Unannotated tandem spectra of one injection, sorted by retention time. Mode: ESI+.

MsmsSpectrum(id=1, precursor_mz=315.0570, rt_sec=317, m_z=[226.062, 254.057, 255.066, 270.056, 271.064, 299.055, 300.062, 301.066], ab=[2, 28, 3, 4, 6, 100, 34, 2])

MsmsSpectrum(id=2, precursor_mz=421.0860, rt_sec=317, m_z=[100.113, 114.091, 149.024, 149.148, 164.142, 171.005, 171.014, 207.066, 208.069, 209.170, 210.155, 212.180, 229.047, 230.048, 230.056, 265.111, 326.282, 340.275], ab=[7, 9, 47, 6, 4, 15, 11, 72, 11, 4, 5, 5, 100, 4, 5, 15, 3, 6])

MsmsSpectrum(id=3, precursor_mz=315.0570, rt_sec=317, m_z=[254.058, 255.062, 270.048, 270.057, 271.062, 282.051, 299.056, 300.063, 301.060, 301.076], ab=[31, 3, 2, 3, 9, 3, 100, 43, 2, 2])

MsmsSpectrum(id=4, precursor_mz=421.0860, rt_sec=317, m_z=[100.113, 114.095, 146.110, 148.126, 149.017, 149.026, 155.133, 171.007, 185.059, 207.066, 208.068, 210.155, 213.200, 229.048, 230.052, 265.098, 265.111, 363.181], ab=[3, 7, 3, 3, 10, 17, 3, 15, 4, 59, 4, 3, 3, 100, 5, 3, 4, 4])

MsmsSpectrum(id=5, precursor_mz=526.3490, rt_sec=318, m_z=[114.089, 114.096, 210.147, 210.161, 220.190, 228.162, 268.212, 324.758, 325.256, 341.243, 381.300, 381.804, 389.806, 389.821, 397.791, 445.350, 453.830, 454.332], ab=[67, 88, 32, 24, 24, 86, 54, 100, 59, 59, 93, 62, 23, 31, 36, 25, 41, 69])

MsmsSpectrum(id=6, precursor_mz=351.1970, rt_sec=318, m_z=[95.088, 96.083, 100.111, 114.092, 114.099, 148.120, 157.097, 164.145, 186.144, 210.168, 213.199, 222.152, 223.177, 260.253, 279.025, 326.273, 333.246, 351.200], ab=[12, 16, 16, 100, 23, 20, 12, 10, 10, 13, 14, 10, 12, 9, 10, 9, 9, 22])

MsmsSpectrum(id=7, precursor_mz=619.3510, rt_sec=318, m_z=[89.059, 133.082, 133.089, 138.093, 143.104, 166.088, 177.115, 187.134, 273.089, 274.116, 275.187, 290.120, 292.132, 293.116, 311.140, 347.140, 393.150, 455.193], ab=[28, 15, 50, 99, 13, 30, 26, 16, 13, 37, 13, 15, 49, 28, 100, 15, 17, 18])

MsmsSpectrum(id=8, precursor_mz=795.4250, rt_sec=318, m_z=[223.196, 359.112, 367.216, 411.211, 411.237, 556.283, 611.735, 657.029, 665.345, 666.475, 727.164, 746.808, 753.537, 777.425, 778.335, 778.593, 779.175, 795.429], ab=[2, 2, 2, 3, 2, 4, 2, 2, 2, 2, 2, 2, 2, 3, 2, 2, 2, 100])

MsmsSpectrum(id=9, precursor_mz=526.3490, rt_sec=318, m_z=[114.093, 196.174, 210.147, 212.173, 228.155, 228.164, 268.216, 324.756, 331.748, 333.271, 341.244, 358.277, 381.298, 381.799, 388.792, 444.839, 453.834, 454.332], ab=[100, 17, 20, 17, 30, 43, 40, 72, 15, 17, 44, 15, 40, 26, 14, 18, 39, 25])

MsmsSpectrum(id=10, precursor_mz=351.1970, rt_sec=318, m_z=[69.077, 100.110, 111.084, 114.093, 115.097, 119.085, 127.089, 187.096, 189.055, 203.099, 210.145, 213.207, 228.168, 277.102, 326.282, 333.256, 340.266, 351.200], ab=[6, 7, 6, 100, 5, 6, 5, 6, 5, 6, 5, 10, 6, 6, 6, 6, 10, 8])

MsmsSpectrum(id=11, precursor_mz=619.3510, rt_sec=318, m_z=[89.060, 133.088, 138.091, 143.109, 146.062, 166.088, 177.116, 273.096, 274.114, 290.115, 292.126, 292.139, 293.114, 311.138, 319.097, 393.152, 455.195, 602.274], ab=[22, 66, 100, 20, 17, 28, 21, 34, 14, 14, 17, 17, 13, 62, 16, 13, 25, 11])

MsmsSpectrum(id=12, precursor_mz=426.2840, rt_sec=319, m_z=[96.084, 100.113, 114.093, 115.094, 196.177, 209.167, 210.150, 212.173, 220.190, 226.196, 227.179, 268.212, 276.725, 322.243, 326.273, 326.285, 333.263, 341.246], ab=[5, 5, 100, 6, 9, 15, 9, 5, 16, 5, 6, 7, 6, 5, 6, 4, 5, 5])

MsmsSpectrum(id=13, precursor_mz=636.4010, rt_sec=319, m_z=[89.059, 89.067, 113.096, 133.086, 143.106, 143.115, 177.113, 187.131, 195.121, 221.149, 231.162, 239.146, 265.166, 275.184, 425.269, 454.307, 619.392, 620.389], ab=[21, 15, 5, 100, 10, 5, 36, 8, 6, 4, 16, 6, 4, 8, 6, 4, 25, 17])

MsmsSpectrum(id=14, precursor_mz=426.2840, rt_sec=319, m_z=[114.093, 115.095, 178.125, 196.170, 209.157, 209.167, 210.154, 213.193, 220.187, 227.173, 228.155, 268.217, 276.728, 288.189, 322.258, 323.240, 326.282, 341.247], ab=[100, 5, 5, 9, 5, 7, 11, 5, 14, 5, 7, 9, 6, 5, 6, 9, 10, 8])

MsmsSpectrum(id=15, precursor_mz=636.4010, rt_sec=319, m_z=[89.058, 89.066, 99.082, 133.087, 134.090, 143.109, 177.114, 187.137, 221.143, 228.162, 231.156, 231.170, 239.157, 275.190, 531.343, 619.398, 620.396, 636.406], ab=[15, 14, 12, 100, 8, 14, 52, 29, 9, 13, 13, 8, 9, 10, 8, 55, 12, 31])

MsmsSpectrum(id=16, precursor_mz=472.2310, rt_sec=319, m_z=[146.061], ab=[100])

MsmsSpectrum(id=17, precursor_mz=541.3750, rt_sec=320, m_z=[114.092, 196.169, 209.165, 210.149, 228.161, 241.156, 266.213, 284.221, 323.235, 340.257, 341.246, 393.281, 411.285, 414.328, 414.348, 523.387, 524.379, 524.406], ab=[91, 17, 13, 45, 27, 45, 19, 19, 16, 51, 79, 36, 31, 16, 13, 100, 56, 14])

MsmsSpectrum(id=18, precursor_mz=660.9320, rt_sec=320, m_z=[131.097, 229.177, 407.693, 582.925, 639.492], ab=[83, 79, 90, 90, 100])

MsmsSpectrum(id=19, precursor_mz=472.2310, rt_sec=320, m_z=[146.061], ab=[100])

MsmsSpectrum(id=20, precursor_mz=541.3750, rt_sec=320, m_z=[114.092, 209.170, 210.150, 224.128, 228.158, 241.155, 266.208, 284.226, 301.250, 323.239, 339.275, 340.263, 341.245, 393.279, 411.286, 412.292, 523.387, 524.376], ab=[100, 13, 75, 20, 22, 58, 22, 31, 16, 17, 18, 41, 43, 47, 63, 14, 93, 30])

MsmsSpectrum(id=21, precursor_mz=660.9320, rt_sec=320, m_z=[353.264, 522.916], ab=[100, 92])

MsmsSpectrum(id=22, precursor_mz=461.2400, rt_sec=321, m_z=[89.057, 89.063, 114.090, 114.099, 133.086, 134.089, 144.076, 155.111, 166.093, 177.114, 207.075, 210.149, 219.176, 226.185, 322.248, 367.167, 396.312, 461.243], ab=[48, 100, 36, 38, 95, 17, 43, 16, 25, 30, 18, 29, 21, 19, 18, 16, 19, 29])

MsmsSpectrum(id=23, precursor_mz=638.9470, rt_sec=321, m_z=[114.093, 227.176, 228.161, 341.244, 446.351, 453.341, 509.886, 510.380, 510.889, 516.873, 566.429, 566.924, 567.425, 573.423, 573.911, 629.961, 630.455, 630.951], ab=[33, 20, 35, 35, 20, 15, 19, 21, 20, 15, 62, 73, 46, 15, 33, 75, 100, 31])

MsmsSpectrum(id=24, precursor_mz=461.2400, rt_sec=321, m_z=[89.061, 114.092, 133.085, 144.077, 177.116, 181.173, 196.171, 199.099, 207.155, 221.127, 256.215, 271.134, 286.093, 310.235, 341.248, 373.132, 391.193, 461.243], ab=[93, 41, 100, 41, 32, 13, 14, 13, 17, 13, 13, 12, 13, 15, 13, 17, 14, 36])

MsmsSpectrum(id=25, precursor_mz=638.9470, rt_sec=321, m_z=[114.091, 340.270, 341.247, 396.801, 453.337, 454.335, 501.368, 509.888, 510.383, 566.426, 566.917, 567.415, 573.418, 574.421, 621.444, 629.957, 630.455, 630.957], ab=[54, 34, 28, 28, 30, 29, 25, 47, 40, 59, 73, 59, 26, 29, 30, 84, 100, 60])

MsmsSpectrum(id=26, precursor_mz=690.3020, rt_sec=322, m_z=[118.064, 129.066, 146.061, 147.063, 147.079, 190.123, 218.119, 219.120, 235.111, 292.130, 293.132, 299.152, 337.199, 363.162, 473.211, 473.228, 509.242, 510.244], ab=[4, 47, 100, 8, 22, 23, 80, 6, 7, 73, 10, 5, 4, 4, 7, 4, 74, 26])

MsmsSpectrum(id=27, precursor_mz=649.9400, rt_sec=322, m_z=[341.254, 408.294, 464.335, 464.829, 520.876, 521.375, 521.868, 529.885, 577.425, 577.916, 578.409, 578.918, 584.905, 585.909, 586.433, 640.950, 641.454, 641.945], ab=[26, 16, 16, 29, 22, 51, 16, 20, 26, 100, 65, 17, 23, 18, 25, 38, 44, 29])

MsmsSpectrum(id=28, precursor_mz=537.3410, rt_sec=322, m_z=[114.092, 210.149, 228.159, 305.159, 335.747, 341.246, 351.743, 352.252, 399.786, 402.280, 407.783, 408.288, 408.782, 409.282, 464.816, 464.837, 465.329, 465.828], ab=[34, 24, 17, 12, 15, 19, 48, 13, 11, 11, 10, 100, 41, 11, 31, 35, 46, 17])

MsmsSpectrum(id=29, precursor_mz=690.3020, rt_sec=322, m_z=[105.035, 129.067, 130.053, 146.060, 147.061, 147.075, 190.124, 190.135, 218.119, 219.130, 292.130, 337.197, 363.164, 363.182, 509.244, 510.243, 681.497, 681.907], ab=[7, 67, 5, 100, 5, 31, 27, 5, 59, 9, 76, 6, 5, 7, 73, 21, 5, 5])

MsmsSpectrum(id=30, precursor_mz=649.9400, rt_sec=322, m_z=[114.091, 228.164, 521.372, 521.872, 522.374, 527.882, 577.418, 577.909, 577.931, 578.408, 578.910, 584.912, 586.919, 640.942, 640.970, 641.449, 641.932, 642.435], ab=[28, 28, 55, 19, 22, 35, 68, 100, 40, 69, 24, 22, 27, 46, 28, 88, 21, 23])

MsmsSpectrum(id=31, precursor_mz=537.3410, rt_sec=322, m_z=[114.089, 114.098, 210.149, 211.154, 228.157, 279.201, 305.155, 335.747, 342.738, 351.744, 392.287, 399.281, 408.287, 408.786, 409.282, 464.825, 464.839, 465.321], ab=[46, 33, 53, 21, 15, 22, 30, 33, 20, 70, 23, 33, 100, 59, 19, 73, 21, 46])

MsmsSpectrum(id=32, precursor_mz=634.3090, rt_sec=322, m_z=[146.058, 183.148, 183.157, 211.145, 243.115, 244.122, 259.111, 279.135, 280.140, 356.197, 357.199, 396.191, 424.189, 425.201, 537.277, 565.268, 566.271, 612.412], ab=[7, 7, 3, 4, 20, 3, 7, 100, 12, 62, 10, 6, 11, 3, 3, 17, 5, 3])

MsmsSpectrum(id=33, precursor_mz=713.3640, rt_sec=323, m_z=[120.080, 120.086, 146.061, 222.185, 247.110, 250.177, 265.120, 266.119, 266.130, 268.191, 269.196, 446.189, 514.293, 515.301, 532.303, 533.309, 705.989, 713.360], ab=[15, 10, 24, 9, 7, 6, 100, 8, 4, 23, 5, 14, 11, 5, 59, 15, 13, 92])

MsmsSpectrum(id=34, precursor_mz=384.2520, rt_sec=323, m_z=[114.092, 141.119, 148.123, 155.133, 157.143, 196.172, 209.165, 210.155, 210.171, 212.179, 213.203, 226.188, 227.174, 228.165, 268.217, 309.253, 322.253, 326.282], ab=[100, 10, 9, 9, 7, 11, 14, 14, 12, 7, 7, 7, 9, 11, 7, 8, 10, 12])

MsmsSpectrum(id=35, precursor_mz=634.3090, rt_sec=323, m_z=[146.059, 183.150, 243.113, 244.118, 259.112, 259.148, 279.134, 280.141, 305.120, 356.197, 357.198, 357.211, 379.169, 396.193, 424.189, 565.265, 611.917, 612.410], ab=[10, 7, 22, 3, 8, 3, 100, 12, 3, 61, 7, 5, 4, 8, 8, 25, 3, 4])

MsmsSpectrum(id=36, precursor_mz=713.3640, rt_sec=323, m_z=[120.081, 120.088, 146.057, 146.066, 151.120, 247.114, 250.186, 265.119, 268.190, 268.203, 413.241, 462.827, 514.292, 532.305, 533.306, 533.326, 705.975, 713.363], ab=[11, 3, 6, 7, 3, 3, 6, 38, 8, 2, 3, 3, 6, 25, 7, 6, 6, 100])

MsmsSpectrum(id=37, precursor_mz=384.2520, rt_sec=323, m_z=[100.110, 100.118, 114.091, 155.126, 155.136, 164.143, 166.120, 182.157, 196.167, 209.164, 213.198, 220.183, 227.178, 228.159, 323.235, 326.279, 327.281, 340.263], ab=[7, 6, 100, 17, 11, 6, 7, 8, 13, 10, 16, 11, 6, 9, 6, 15, 7, 9])

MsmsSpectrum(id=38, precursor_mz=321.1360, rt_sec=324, m_z=[83.059, 91.055, 100.079, 100.113, 114.088, 114.094, 137.141, 165.104, 166.015, 180.072, 193.092, 214.150, 222.154, 235.113, 263.128, 278.124, 303.162, 304.228], ab=[8, 9, 21, 7, 9, 27, 7, 13, 25, 7, 8, 8, 7, 8, 32, 8, 100, 7])

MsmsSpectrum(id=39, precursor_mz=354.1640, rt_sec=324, m_z=[100.115, 112.111, 114.089, 114.098, 117.075, 141.117, 146.068, 151.083, 159.033, 167.009, 183.076, 244.209, 254.881, 259.070, 267.105, 284.150, 293.208, 294.960], ab=[100, 36, 47, 27, 23, 22, 38, 31, 27, 26, 28, 24, 29, 24, 26, 26, 27, 23])

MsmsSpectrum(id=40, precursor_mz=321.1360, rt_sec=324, m_z=[69.070, 100.078, 114.085, 114.094, 121.110, 132.112, 136.079, 166.014, 166.028, 189.129, 192.032, 193.084, 240.141, 263.117, 303.160, 304.165, 309.291, 321.136], ab=[24, 23, 20, 93, 22, 32, 19, 93, 19, 23, 20, 46, 34, 20, 100, 19, 27, 18])

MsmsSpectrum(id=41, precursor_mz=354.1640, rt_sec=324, m_z=[100.113, 114.102, 125.067, 125.099, 147.085, 147.117, 158.091, 159.118, 210.891, 253.157, 254.093, 267.061, 273.174, 283.186, 295.076, 313.210, 319.250, 337.203], ab=[64, 100, 43, 64, 37, 42, 39, 68, 38, 56, 41, 69, 49, 70, 43, 47, 55, 40])

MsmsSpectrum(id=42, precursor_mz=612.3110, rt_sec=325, m_z=[72.081, 118.086, 133.102, 151.112, 164.068, 165.053, 182.081, 222.186, 223.189, 240.196, 241.200, 250.180, 268.191, 269.197, 345.146, 413.243, 431.255, 432.254], ab=[7, 17, 11, 10, 6, 7, 100, 98, 12, 40, 6, 16, 65, 8, 11, 28, 54, 7])

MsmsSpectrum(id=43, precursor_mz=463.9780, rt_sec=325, m_z=[114.092, 115.094, 155.129, 196.168, 196.181, 209.167, 210.144, 210.155, 213.195, 227.178, 228.165, 268.218, 268.719, 292.231, 324.751, 333.265, 389.811, 439.364], ab=[100, 9, 9, 12, 8, 16, 10, 10, 9, 14, 9, 30, 10, 9, 12, 8, 9, 12])

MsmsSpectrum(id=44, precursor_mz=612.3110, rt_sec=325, m_z=[72.081, 118.086, 151.114, 164.073, 165.056, 182.081, 222.186, 223.191, 240.198, 250.180, 263.138, 268.191, 269.195, 345.146, 413.246, 414.248, 431.255, 432.259], ab=[6, 16, 9, 10, 10, 96, 100, 10, 41, 15, 6, 65, 7, 12, 27, 8, 48, 9])

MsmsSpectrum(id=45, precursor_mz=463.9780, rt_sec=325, m_z=[100.115, 114.093, 115.095, 196.173, 209.159, 209.169, 210.153, 227.177, 228.169, 268.217, 323.235, 324.752, 326.279, 333.271, 333.779, 342.254, 436.322, 439.362], ab=[16, 100, 10, 16, 10, 8, 17, 10, 10, 24, 13, 16, 10, 9, 8, 7, 10, 12])

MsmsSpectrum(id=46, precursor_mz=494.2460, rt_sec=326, m_z=[494.270], ab=[100])

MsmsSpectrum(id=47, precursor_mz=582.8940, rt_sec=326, m_z=[114.092, 210.151, 228.161, 268.215, 324.758, 341.244, 381.292, 437.841, 438.342, 444.827, 453.831, 454.330, 501.374, 510.376, 510.879, 511.382, 573.912, 574.411], ab=[87, 23, 66, 33, 31, 68, 22, 57, 28, 21, 29, 34, 26, 100, 70, 23, 36, 37])

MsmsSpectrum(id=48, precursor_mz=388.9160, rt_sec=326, m_z=[96.082, 100.114, 114.091, 148.121, 155.132, 182.156, 196.171, 209.169, 210.149, 213.196, 220.189, 225.162, 227.188, 228.165, 230.230, 322.258, 326.281, 333.273], ab=[6, 8, 100, 9, 14, 5, 14, 13, 10, 13, 8, 4, 4, 11, 4, 8, 10, 6])

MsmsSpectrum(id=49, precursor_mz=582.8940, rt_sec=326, m_z=[114.092, 210.151, 228.158, 245.191, 322.251, 324.759, 341.246, 381.295, 397.290, 437.840, 438.338, 453.844, 454.332, 501.373, 510.377, 510.878, 573.911, 574.406], ab=[67, 39, 65, 26, 23, 40, 69, 30, 21, 45, 23, 34, 61, 40, 100, 86, 37, 27])

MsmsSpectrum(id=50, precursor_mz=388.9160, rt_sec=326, m_z=[96.082, 100.113, 114.091, 115.095, 148.123, 155.134, 196.170, 209.167, 210.152, 212.177, 213.192, 213.202, 220.188, 228.158, 268.212, 309.251, 323.247, 326.281], ab=[8, 8, 100, 4, 8, 13, 16, 9, 10, 4, 11, 12, 8, 9, 6, 6, 5, 15])

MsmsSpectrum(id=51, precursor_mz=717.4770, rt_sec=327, m_z=[638.970, 717.488], ab=[1, 100])

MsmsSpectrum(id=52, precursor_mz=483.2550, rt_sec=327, m_z=[86.062, 89.060, 114.093, 114.102, 133.088, 155.128, 196.175, 213.198, 224.134, 227.180, 231.134, 241.161, 268.215, 276.729, 322.246, 383.197, 392.302, 439.368], ab=[24, 49, 100, 31, 33, 24, 30, 26, 30, 27, 22, 25, 24, 35, 26, 28, 51, 24])

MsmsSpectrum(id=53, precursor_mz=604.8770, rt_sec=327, m_z=[540.873], ab=[100])

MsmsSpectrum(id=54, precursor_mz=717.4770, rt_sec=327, m_z=[311.149, 717.488], ab=[1, 100])

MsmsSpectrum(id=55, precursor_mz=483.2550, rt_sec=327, m_z=[100.113, 114.089, 114.095, 133.082, 133.089, 144.086, 177.089, 196.174, 209.162, 210.149, 210.157, 212.174, 235.134, 303.044, 324.755, 330.259, 407.739, 439.359], ab=[33, 100, 79, 32, 34, 35, 38, 44, 26, 22, 38, 25, 23, 33, 31, 23, 40, 22])

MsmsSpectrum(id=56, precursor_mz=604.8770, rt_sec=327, m_z=[540.873], ab=[100])

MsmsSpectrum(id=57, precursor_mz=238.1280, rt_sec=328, m_z=[181.090, 194.098, 195.105, 196.114, 208.111, 209.115, 209.126, 222.129, 223.135, 224.140, 224.152], ab=[2, 2, 7, 10, 13, 6, 8, 48, 100, 10, 3])

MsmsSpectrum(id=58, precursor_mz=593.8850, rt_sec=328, m_z=[114.091, 210.148, 228.162, 341.243, 408.278, 408.294, 408.791, 409.290, 464.826, 464.840, 465.325, 521.366, 521.874, 522.372, 584.897, 584.923, 585.391, 585.899], ab=[23, 15, 22, 15, 23, 32, 14, 14, 62, 24, 30, 100, 74, 17, 20, 15, 20, 13])

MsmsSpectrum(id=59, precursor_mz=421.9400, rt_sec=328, m_z=[100.114, 114.092, 148.119, 155.129, 182.151, 196.171, 210.146, 210.155, 212.172, 213.190, 220.179, 276.729, 322.252, 323.253, 326.280, 333.805, 340.273, 342.291], ab=[18, 100, 28, 26, 10, 34, 17, 24, 16, 16, 12, 17, 12, 11, 13, 11, 12, 11])

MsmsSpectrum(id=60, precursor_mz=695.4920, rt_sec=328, m_z=[114.092, 340.260, 566.423, 566.926, 567.409, 622.965, 623.475, 623.965, 623.987, 624.470, 629.955, 630.960, 686.498, 686.983, 687.008, 687.496, 687.519, 687.992], ab=[26, 28, 40, 35, 20, 26, 76, 30, 24, 31, 23, 26, 100, 84, 83, 79, 44, 39])

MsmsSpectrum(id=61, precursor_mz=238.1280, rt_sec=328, m_z=[164.073, 170.099, 181.087, 182.097, 194.102, 195.105, 196.109, 196.121, 197.118, 208.113, 208.127, 209.122, 210.123, 222.129, 223.137, 224.140], ab=[6, 3, 5, 5, 3, 18, 15, 7, 3, 19, 5, 27, 4, 53, 100, 11])

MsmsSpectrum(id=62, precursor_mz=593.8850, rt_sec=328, m_z=[114.093, 210.147, 228.164, 341.245, 351.738, 408.283, 408.785, 464.825, 465.325, 521.371, 521.868, 522.362, 527.869, 528.373, 529.878, 584.893, 585.398, 585.912], ab=[37, 18, 21, 23, 15, 46, 32, 81, 48, 100, 99, 16, 12, 11, 18, 28, 30, 13])

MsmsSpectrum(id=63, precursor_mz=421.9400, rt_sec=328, m_z=[100.115, 114.092, 148.122, 155.133, 182.160, 196.170, 209.165, 209.175, 210.150, 213.199, 223.147, 228.163, 268.211, 268.222, 322.245, 326.275, 326.289, 418.264], ab=[22, 100, 27, 20, 20, 30, 18, 13, 56, 13, 13, 13, 21, 20, 19, 18, 14, 14])

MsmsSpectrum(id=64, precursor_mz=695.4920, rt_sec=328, m_z=[228.159, 341.248, 509.887, 510.386, 557.919, 566.433, 567.410, 573.914, 623.469, 623.964, 630.458, 630.957, 677.995, 678.493, 686.503, 687.002, 687.500, 687.986], ab=[18, 18, 14, 11, 13, 12, 13, 20, 45, 27, 11, 32, 16, 15, 56, 100, 66, 19])

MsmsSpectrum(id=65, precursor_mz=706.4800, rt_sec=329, m_z=[89.063, 133.086, 177.112, 327.208, 521.379, 577.915, 584.902, 633.956, 634.459, 634.959, 641.474, 642.957, 643.476, 689.440, 697.496, 697.986, 698.487, 698.986], ab=[25, 100, 45, 13, 23, 17, 21, 15, 61, 28, 14, 19, 16, 14, 51, 34, 57, 19])

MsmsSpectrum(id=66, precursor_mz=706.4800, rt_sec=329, m_z=[133.084, 133.091, 177.112, 239.153, 521.370, 577.420, 583.893, 584.418, 586.919, 633.964, 634.441, 640.955, 641.451, 687.199, 697.492, 697.994, 698.488, 698.998], ab=[57, 93, 24, 26, 27, 20, 20, 22, 20, 25, 34, 31, 23, 20, 54, 100, 57, 22])

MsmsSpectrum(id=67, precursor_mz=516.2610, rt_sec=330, m_z=[114.093, 227.181, 340.263], ab=[100, 33, 41])

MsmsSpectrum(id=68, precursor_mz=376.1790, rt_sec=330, m_z=[100.115, 114.088, 114.096, 115.097, 116.110, 196.180, 213.189, 213.211, 224.806, 234.168, 235.185, 243.148, 243.180, 266.212, 267.192, 276.161, 312.168, 321.147], ab=[25, 100, 72, 31, 24, 38, 23, 22, 24, 56, 23, 22, 36, 27, 44, 24, 22, 25])

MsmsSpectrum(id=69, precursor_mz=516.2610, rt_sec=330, m_z=[516.282], ab=[100])

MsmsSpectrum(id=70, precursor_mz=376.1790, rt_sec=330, m_z=[70.073, 114.093, 115.077, 126.097, 166.126, 203.085, 213.165, 218.155, 218.166, 221.142, 226.063, 226.195, 237.132, 242.042, 256.220, 295.120, 336.212, 348.053], ab=[12, 100, 10, 11, 14, 15, 9, 12, 10, 10, 9, 12, 21, 10, 10, 9, 22, 15])

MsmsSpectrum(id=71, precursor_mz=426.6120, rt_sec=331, m_z=[100.114, 114.092, 115.095, 155.129, 196.175, 209.166, 210.149, 212.176, 213.198, 220.183, 228.161, 268.214, 268.715, 276.729, 323.234, 324.762, 326.281, 341.252], ab=[10, 100, 6, 7, 7, 18, 8, 5, 7, 9, 12, 17, 6, 9, 6, 6, 11, 7])

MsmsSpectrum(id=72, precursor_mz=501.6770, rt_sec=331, m_z=[80.056, 89.061, 114.091, 133.085, 155.130, 196.169, 209.166, 210.147, 227.176, 268.214, 268.721, 324.758, 325.260, 381.300, 436.317, 439.372, 446.349, 453.344], ab=[11, 12, 100, 23, 16, 13, 14, 13, 21, 30, 16, 15, 11, 13, 11, 18, 12, 14])

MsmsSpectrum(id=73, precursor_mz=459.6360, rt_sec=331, m_z=[100.076, 100.113, 114.089, 114.095, 155.128, 182.152, 196.171, 209.167, 210.149, 213.197, 220.187, 228.161, 230.229, 268.213, 276.732, 324.756, 326.281, 439.371], ab=[45, 32, 84, 100, 24, 35, 56, 31, 63, 46, 44, 71, 24, 40, 47, 33, 55, 40])

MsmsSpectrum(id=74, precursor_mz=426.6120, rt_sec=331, m_z=[96.080, 100.113, 114.092, 115.093, 155.134, 182.163, 196.172, 209.170, 210.149, 212.172, 213.193, 215.127, 220.192, 228.162, 268.214, 323.241, 326.282, 333.777], ab=[5, 6, 100, 4, 9, 5, 12, 11, 13, 5, 6, 5, 4, 14, 21, 5, 13, 4])

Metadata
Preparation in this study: Root exudates analyzed by UPLC coupled to Xevo G2-XS Q-TOF mass spectrometer in fast DDA mode.
Study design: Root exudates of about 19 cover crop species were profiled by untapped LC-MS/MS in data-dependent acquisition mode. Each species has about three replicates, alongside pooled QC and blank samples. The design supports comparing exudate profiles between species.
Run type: pooled QC
Study: CoverCrop RootExudates LCMS/MS DDA
Tags: cover crops
Repository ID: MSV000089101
